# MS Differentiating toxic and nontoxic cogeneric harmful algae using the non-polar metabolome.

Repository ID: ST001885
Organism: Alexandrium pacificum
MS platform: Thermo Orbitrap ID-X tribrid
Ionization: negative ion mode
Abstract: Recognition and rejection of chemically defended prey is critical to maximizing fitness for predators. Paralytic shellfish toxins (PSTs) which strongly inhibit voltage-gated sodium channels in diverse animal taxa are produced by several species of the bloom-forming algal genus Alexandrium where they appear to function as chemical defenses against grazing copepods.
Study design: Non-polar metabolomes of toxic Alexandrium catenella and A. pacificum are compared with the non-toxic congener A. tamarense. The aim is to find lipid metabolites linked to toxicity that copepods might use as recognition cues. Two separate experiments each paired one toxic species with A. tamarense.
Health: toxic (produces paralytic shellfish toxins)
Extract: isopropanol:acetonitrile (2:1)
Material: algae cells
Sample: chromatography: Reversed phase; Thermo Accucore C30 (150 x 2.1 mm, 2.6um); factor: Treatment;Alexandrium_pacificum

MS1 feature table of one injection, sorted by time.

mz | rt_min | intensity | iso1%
779.478 | 1.49 | 5.0e5 | -
729.443 | 1.49 | 3.7e5 | -
866.554 | 1.49 | 3.3e5 | -
791.478 | 1.49 | 3.2e5 | -
687.396 | 1.49 | 3.2e5 | -
797.488 | 1.49 | 2.5e5 | -
621.364 | 1.49 | 2.3e5 | -
739.483 | 1.50 | 8.6e5 | 44
781.493 | 1.50 | 6.7e5 | 58
279.164 | 1.50 | 4.5e5 | -
811.504 | 1.50 | 4.3e5 | -
737.467 | 1.51 | 9.2e5 | 45
765.498 | 1.51 | 8.2e5 | -
681.440 | 1.51 | 8.0e5 | -
767.477 | 1.51 | 7.8e5 | 54
837.519 | 1.51 | 7.2e5 | -
407.280 | 1.51 | 5.9e5 | -
637.414 | 1.51 | 5.4e5 | -
474.008 | 1.51 | 5.4e5 | -
765.462 | 1.51 | 5.0e5 | -
797.525 | 1.51 | 4.6e5 | -
725.503 | 1.51 | 4.3e5 | -
811.540 | 1.51 | 4.3e5 | -
627.284 | 1.51 | 4.1e5 | -
909.577 | 1.51 | 4.0e5 | -
749.467 | 1.51 | 3.8e5 | -
783.509 | 1.51 | 3.6e5 | -
951.588 | 1.51 | 3.6e5 | -
824.507 | 1.51 | 3.6e5 | -
879.566 | 1.51 | 3.4e5 | -
826.523 | 1.51 | 3.4e5 | -
909.541 | 1.51 | 3.3e5 | -
419.221 | 1.52 | 1.7e6 | 24
779.514 | 1.52 | 8.3e5 | -
793.493 | 1.52 | 6.8e5 | -
867.530 | 1.52 | 6.1e5 | -
725.467 | 1.52 | 5.5e5 | -
809.488 | 1.52 | 4.8e5 | -
639.430 | 1.52 | 4.4e5 | -
907.561 | 1.52 | 4.0e5 | -
805.493 | 1.52 | 2.9e5 | -
580.349 | 1.52 | 2.5e5 | -
623.344 | 1.53 | 1.1e6 | 43
403.226 | 1.53 | 9.5e5 | -
721.472 | 1.53 | 9.1e5 | 54
685.391 | 1.53 | 8.4e5 | 50
472.011 | 1.53 | 6.9e5 | -
197.808 | 1.53 | 6.7e5 | -
777.498 | 1.53 | 5.1e5 | -
895.562 | 1.53 | 4.6e5 | -
881.546 | 1.53 | 4.4e5 | -
735.451 | 1.53 | 3.8e5 | -
893.546 | 1.53 | 3.8e5 | -
923.557 | 1.53 | 3.7e5 | -
791.514 | 1.53 | 3.6e5 | -
675.360 | 1.53 | 3.3e5 | -
853.514 | 1.53 | 3.2e5 | -
937.572 | 1.53 | 3.2e5 | -
869.546 | 1.53 | 2.9e5 | -
851.498 | 1.53 | 2.8e5 | -
709.472 | 1.54 | 1.3e6 | 48
795.509 | 1.54 | 9.8e5 | 55
809.525 | 1.54 | 8.3e5 | 60
314.168 | 1.54 | 6.8e5 | -
825.519 | 1.54 | 5.5e5 | -
835.540 | 1.54 | 5.4e5 | -
849.519 | 1.54 | 4.6e5 | -
865.551 | 1.54 | 4.5e5 | -
766.502 | 1.54 | 3.6e5 | -
923.593 | 1.54 | 3.4e5 | -
768.517 | 1.54 | 3.3e5 | -
851.571 | 1.54 | 3.1e5 | -
763.483 | 1.54 | 2.7e5 | -
601.395 | 1.54 | 2.5e5 | -
486.352 | 1.54 | 2.4e5 | -
526.384 | 1.54 | 2.3e5 | -
753.498 | 1.55 | 1.1e6 | 48
411.094 | 1.55 | 9.8e5 | -
507.338 | 1.55 | 9.7e5 | -
851.535 | 1.55 | 8.4e5 | -
542.747 | 1.55 | 8.2e5 | -
715.401 | 1.55 | 7.6e5 | -
823.504 | 1.55 | 7.5e5 | -
807.509 | 1.55 | 7.0e5 | -
853.551 | 1.55 | 5.6e5 | -
385.287 | 1.55 | 5.2e5 | -
837.556 | 1.55 | 5.0e5 | -
879.530 | 1.55 | 5.0e5 | -
725.412 | 1.55 | 4.5e5 | -
838.523 | 1.55 | 4.2e5 | -
405.223 | 1.55 | 4.1e5 | -
651.430 | 1.55 | 4.0e5 | -
782.533 | 1.55 | 3.3e5 | -
679.461 | 1.55 | 3.2e5 | -
717.400 | 1.55 | 2.8e5 | -
243.197 | 1.56 | 6.0e5 | -
195.811 | 1.56 | 4.5e5 | -
863.535 | 1.56 | 3.9e5 | -
807.545 | 1.56 | 2.5e5 | -
780.517 | 1.56 | 4.5e5 | -
